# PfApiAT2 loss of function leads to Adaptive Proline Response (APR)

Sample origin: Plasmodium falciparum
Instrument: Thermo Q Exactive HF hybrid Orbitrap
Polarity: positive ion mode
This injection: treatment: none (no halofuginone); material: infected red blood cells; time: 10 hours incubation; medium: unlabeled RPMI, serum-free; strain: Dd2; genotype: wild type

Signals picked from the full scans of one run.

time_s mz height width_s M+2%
609 186.213 5.7e5 10 -
609 144.982 1.1e6 13 -
610 124.087 7.1e5 2 -
610 327.681 3.6e5 4 -
610 146.165 2.5e6 8 -
610 123.056 1.3e6 5 -
610 324.212 1.2e6 13 2
611 118.065 9.0e5 13 -
611 186.228 4.7e5 30 -
612 163.133 2.2e6 108 -
612 257.197 7.2e5 6 -
612 102.128 1.6e6 4 -
614 215.618 6.2e5 4 -
614 309.228 1.6e6 5 3
614 75.100 8.0e5 7 -
614 124.087 7.3e5 7 -
614 142.026 5.5e5 3 -
615 122.587 1.6e6 2 -
615 72.081 1.3e6 5 -
616 253.129 1.6e6 4 -
616 123.056 1.0e6 3 -
616 130.086 5.6e5 6 -
617 123.088 3.0e5 2 -
617 122.587 2.6e6 3 -
617 266.147 1.4e6 3 -
617 147.113 6.5e5 6 -
617 70.065 3.9e5 3 -
617 266.658 3.5e5 3 -
617 282.121 3.1e5 3 -
617 245.162 2.9e5 3 -
617 142.026 5.2e5 25 -
617 214.100 3.7e5 5 -
618 123.088 3.0e5 2 -
618 147.076 2.8e5 37 -
619 293.233 4.0e5 5 -
620 186.213 5.4e5 10 -
621 384.771 3.4e5 5 -
621 214.081 3.7e5 9 -
621 113.964 3.9e5 5 -
622 75.100 8.3e5 1 -
622 124.087 7.0e5 2 -
622 186.213 5.7e5 10 -
622 375.223 5.2e5 5 -
623 75.100 8.3e5 4 -
623 188.115 1.6e6 4 -
624 399.144 2.5e6 7 2
624 102.128 1.6e6 4 -
624 72.081 1.2e6 6 -
624 156.149 7.6e5 6 -
624 75.100 7.5e5 2 -
624 125.986 1.3e6 9 -
626 259.249 2.9e5 8 -
626 187.218 3.2e5 7 -
626 75.100 6.8e5 1 -
627 144.982 9.7e5 16 -
627 146.980 4.9e5 19 -
627 102.128 1.4e6 3 -
628 229.154 1.6e6 6 -
628 72.081 1.1e6 2 -
628 252.144 4.9e5 5 -
628 252.134 3.1e5 5 -
629 351.205 1.4e6 4 -
629 75.100 6.9e5 3 -
630 72.081 9.9e5 1 -
630 143.997 4.1e5 62 -
630 154.134 3.4e5 4 -
630 198.124 2.9e6 4 -
631 186.214 5.3e5 14 -
632 278.207 6.6e5 6 -
632 124.087 6.7e5 5 -
633 131.162 6.2e5 19 -
633 214.100 3.9e5 17 -
633 118.086 1.6e6 3 -
633 214.081 2.8e5 8 -
634 248.197 4.1e5 4 -
634 187.218 3.0e5 8 -
634 102.128 1.5e6 24 -
634 384.771 4.5e5 4 -
634 186.230 6.0e5 105 -
635 112.112 1.9e6 2 -
635 104.107 1.9e6 3 -
636 186.214 4.5e5 10 -
636 72.081 2.9e6 3 -
636 296.066 3.5e5 6 -
637 196.169 1.9e6 320 -
637 118.086 1.4e6 23 -
637 123.056 9.4e5 25 -
637 247.213 2.3e6 4 -
637 104.107 2.2e6 3 -
637 125.986 1.4e6 72 -
637 124.087 6.5e5 5 -
637 186.213 6.2e5 7 -
637 107.070 5.3e5 22 -
637 259.107 3.3e5 4 -
637 233.197 8.3e5 3 -
637 118.065 9.5e5 77 -
638 146.176 5.2e5 1 -
638 208.087 3.2e5 9 -
638 246.090 6.7e5 7 -
639 130.142 3.4e6 3 -
639 146.153 6.4e5 6 -
639 146.186 3.6e5 3 -
639 168.147 3.1e6 2 -
639 203.223 2.3e6 8 -
639 129.134 3.1e5 9 -
640 248.090 1.0e6 6 -
640 84.081 8.2e5 9 -
640 214.100 4.1e5 13 -
640 204.226 3.1e5 4 -
640 75.092 2.2e6 2 -
640 250.085 4.0e5 5 -
640 228.134 3.6e5 5 -
641 146.367 4.6e5 10 -
641 169.150 3.0e5 5 -
641 75.092 2.3e6 2 -
641 130.136 4.3e5 8 -
641 70.065 3.1e5 2 -
642 230.117 6.5e5 7 -
642 148.165 5.0e5 9 -
642 415.242 3.9e5 4 -
643 185.116 4.9e5 5 -
643 146.153 4.2e5 3 -
643 214.078 4.5e5 10 -
643 146.213 3.7e5 8 -
644 146.119 2.8e5 4 -
644 84.960 5.6e5 37 -
644 347.228 6.9e5 6 -
645 70.065 2.9e5 2 -
645 160.181 1.9e6 8 -
646 260.208 3.1e5 5 -
646 146.159 2.4e6 5 -
646 203.186 1.1e6 6 -
647 364.718 3.1e5 5 -
648 186.213 4.8e5 7 -
648 619.018 5.0e5 4 -
648 202.191 4.1e5 5 -
648 289.158 1.2e6 5 -
649 215.088 3.4e5 167 -
650 146.160 2.2e6 2 -
650 199.188 4.2e5 319 -
651 214.100 4.8e5 6 -
652 130.142 1.4e6 2 -
652 171.112 3.5e5 4 -
652 75.092 7.9e5 10 -
653 186.228 4.7e5 27 -
653 186.213 5.3e5 13 -
653 187.218 2.9e5 5 -
653 146.159 1.4e6 5 -
654 236.168 7.5e5 4 -
654 124.087 5.6e5 28 -
654 214.099 3.7e5 7 -
655 112.112 3.4e6 3 -
656 130.142 8.9e5 2 -
657 102.128 1.4e6 6 -
657 321.700 8.5e5 5 -
657 186.230 5.3e5 28 -
658 214.100 3.8e5 7 -
659 146.159 1.0e6 9 -
660 112.112 3.2e6 2 -
660 293.189 2.5e6 5 -
660 118.086 1.4e6 5 -
660 350.721 9.1e5 4 -
660 186.213 5.5e5 4 -
660 123.595 8.6e5 4 -
661 112.112 3.0e6 2 -
661 146.159 1.0e6 4 -
661 114.092 3.8e5 20 -
662 214.099 3.3e5 4 -
662 112.112 2.5e6 2 -
663 186.214 5.4e5 6 -
664 102.128 1.5e6 32 -
664 300.197 9.8e5 4 -
664 118.086 1.2e6 2 -
664 214.100 4.0e5 4 -
665 146.159 1.0e6 9 -
665 300.699 4.5e5 3 -
665 112.112 2.6e6 3 -
665 186.213 6.1e5 10 -
666 237.151 3.1e5 3 -
666 184.063 9.0e5 6 -
666 118.086 1.2e6 17 -
666 146.160 7.0e5 9 -
666 205.155 3.8e5 5 -
667 112.112 2.1e6 18 -
668 214.079 4.5e5 20 -
668 72.081 2.3e6 5 -
668 184.065 2.2e6 4 -
668 350.702 3.3e5 3 -
669 184.060 4.4e5 2 -
669 104.107 1.1e6 3 -
670 329.231 1.7e6 12 -
670 146.982 6.4e5 6 -
670 245.233 5.1e5 5 -
670 86.096 4.0e5 5 -
670 184.006 3.4e5 13 -
670 184.103 2.9e5 5 -
670 184.092 2.8e5 10 -
670 369.143 3.7e5 7 -
670 262.050 3.1e5 10 -
671 211.033 3.8e5 4 -
671 185.071 1.5e6 16 -
671 184.056 3.2e5 7 -
671 386.112 2.8e5 3 -
671 214.079 4.1e5 12 -
672 389.121 3.4e6 11 -
672 216.096 3.2e5 11 -
673 214.081 3.3e5 7 -
673 484.276 1.2e6 6 -
673 222.029 1.1e6 16 -
673 572.187 7.8e5 8 -
673 125.000 7.4e5 13 -
673 186.230 4.0e5 2 -
673 183.791 3.3e5 16 -
673 551.208 2.8e5 7 -
673 184.359 3.2e5 14 -
673 86.096 3.3e5 1 -
674 186.077 3.0e6 13 -
674 72.081 1.9e6 2 -
674 550.205 1.0e6 8 -
674 203.047 5.6e5 11 -
674 212.052 3.2e5 8 -
674 228.037 5.0e5 18 -
674 186.214 4.9e5 11 -
674 294.579 4.7e5 7 -
674 287.173 3.0e5 5 -
674 268.025 4.1e5 14 -
675 72.081 1.9e6 1 -
675 131.162 4.3e5 10 -
675 390.124 3.8e5 9 -
676 146.982 6.4e5 8 -
676 184.087 6.3e5 6 -
676 186.230 4.0e5 3 -
676 249.184 3.2e5 22 -
676 184.080 2.0e6 11 -
676 298.187 5.1e5 6 -
677 72.081 2.0e6 2 -
677 302.566 3.2e5 1 -
677 184.103 2.8e5 3 -
677 286.036 3.2e5 12 -
678 184.067 2.0e6 5 -
678 141.958 2.0e6 4 -
678 159.969 8.5e5 20 -
678 143.959 3.4e5 14 -
678 187.218 2.8e5 20 -
678 146.159 6.0e5 9 -
678 186.213 5.2e5 10 -
678 184.043 3.0e5 4 -
679 211.033 3.4e5 7 -
680 283.998 5.8e5 10 -
680 146.154 2.8e5 3 -
680 184.083 1.5e6 1 -
680 184.986 4.2e5 20 -
680 215.088 3.5e5 8 -
682 141.958 2.1e6 12 -
682 146.159 5.7e5 2 -
682 113.964 2.9e5 7 -
683 214.079 4.3e5 8 -
683 146.159 5.3e5 6 -
683 129.102 1.2e6 6 -
684 214.081 3.0e5 6 -
685 84.081 2.8e5 1 -
685 125.000 2.8e5 6 -
686 112.112 1.5e6 2 -
686 84.960 4.7e5 11 -
686 211.141 4.3e5 5 -
686 123.056 4.5e5 34 -
686 372.225 3.3e5 4 -
686 89.060 2.9e5 14 -
687 377.311 3.1e5 3 -
687 130.086 2.3e6 4 -
687 160.023 5.0e5 235 -
687 190.157 8.7e5 5 -
687 191.164 3.4e5 5 -
688 186.213 4.9e5 5 -
688 152.068 3.4e5 5 -
688 84.081 3.1e5 2 -
688 112.112 1.4e6 2 -
689 161.165 6.0e5 9 -
689 214.647 6.5e5 5 -
690 146.159 5.3e5 8 -
690 214.099 3.4e5 4 -
690 118.086 1.3e6 9 -
690 184.065 7.7e5 7 -
690 214.078 3.9e5 4 -
692 214.100 4.4e5 4 -
693 141.958 1.4e6 2 -
693 186.213 5.7e5 5 -
694 118.086 1.3e6 4 -
694 146.159 6.1e5 11 -
694 72.081 1.9e6 14 -
694 214.081 4.3e5 10 -
695 187.218 2.8e5 9 -
695 186.213 5.3e5 6 -
695 214.079 4.4e5 11 -
696 214.098 3.3e5 4 -
697 214.099 3.9e5 9 -
697 112.112 1.2e6 2 -
697 252.163 2.3e6 5 -
698 112.112 1.7e6 2 -
699 72.081 1.7e6 2 -
699 112.112 1.6e6 2 -
699 147.612 2.9e5 5 -
700 102.128 1.3e6 6 -
700 118.086 1.3e6 5 -
700 186.213 5.7e5 11 -
700 184.065 3.2e5 4 -
701 216.085 2.9e6 492 -
702 72.081 2.0e6 2 -
702 146.160 5.7e5 13 -
702 229.154 2.9e5 4 -
702 489.114 2.9e6 6 -
702 146.159 6.1e5 13 -
702 83.060 3.4e5 98 -
702 118.086 1.2e6 3 -
703 490.118 4.3e5 7 -
703 245.061 3.5e5 6 -
703 112.051 3.5e5 7 -
703 187.218 2.8e5 2 -
703 112.112 1.7e6 2 -
704 214.100 4.0e5 9 -
704 75.100 7.1e5 4 -
704 146.160 5.6e5 9 -
705 118.086 1.4e6 3 -
706 187.218 3.0e5 4 -
706 112.112 1.4e6 3 -
706 102.128 1.3e6 10 -
707 125.986 1.0e6 3 -
708 124.087 4.7e5 4 -
709 118.086 1.3e6 3 -
709 112.112 1.2e6 3 -
709 72.081 1.8e6 2 -
710 187.218 2.7e5 3 -
711 102.128 1.3e6 7 -
711 214.079 4.5e5 18 -
712 343.706 5.5e5 5 -
712 124.087 4.5e5 13 -
712 112.112 1.3e6 1 -
712 186.230 6.1e5 87 -
713 186.215 5.1e5 8 -
713 146.160 4.3e5 2 -
713 112.112 1.2e6 2 -
714 84.960 4.8e5 67 -
715 118.086 1.4e6 6 -
715 187.218 3.0e5 7 -
715 72.081 1.6e6 6 -
715 112.112 1.1e6 2 -
716 125.986 1.0e6 10 -
716 214.100 3.9e5 11 -
717 186.213 5.7e5 11 -
717 214.100 4.3e5 6 -
718 72.081 1.5e6 1 -
719 102.128 1.3e6 6 -
719 118.086 1.4e6 10 -
719 125.986 1.1e6 28 -
719 118.065 8.8e5 49 -
719 146.159 4.5e5 6 -
720 72.081 1.7e6 2 -
720 107.070 5.0e5 98 -
720 187.218 2.7e5 1 -
721 146.173 3.4e5 34 -
721 474.123 5.0e5 7 -
721 214.099 4.2e5 10 -
721 72.081 1.7e6 1 -
722 473.119 3.0e6 7 -
722 344.065 7.5e5 6 -
723 72.081 1.4e6 3 -
723 112.051 6.9e5 6 -
724 112.112 1.3e6 5 -
724 124.087 4.6e5 7 -
725 72.081 1.6e6 2 -
725 186.213 5.9e5 12 -
726 214.100 4.1e5 16 -
727 72.081 1.4e6 1 -
728 214.079 4.4e5 45 -
728 186.228 5.0e5 16 -
728 72.081 1.4e6 1 -
728 112.112 1.1e6 3 -
729 186.214 5.6e5 14 -
729 146.159 4.3e5 15 -
729 705.713 3.1e5 4 -
729 75.100 7.0e5 10 -
729 187.218 2.7e5 3 -
729 112.112 1.2e6 3 -
730 118.086 1.2e6 2 -
731 146.160 5.8e5 6 -
731 214.081 5.5e5 14 -
731 124.087 3.9e5 1 -
731 72.081 1.4e6 1 -
732 186.213 5.3e5 2 -
732 102.128 1.3e6 10 -
733 72.081 1.3e6 2 -
733 104.107 2.9e5 5 -
734 187.218 2.8e5 2 -
735 72.081 1.4e6 4 -
735 186.213 5.7e5 7 -
735 146.159 4.3e5 4 -
735 124.087 3.9e5 3 -
735 112.112 1.1e6 5 -
736 118.087 1.1e6 1 -
736 146.160 3.5e5 4 -
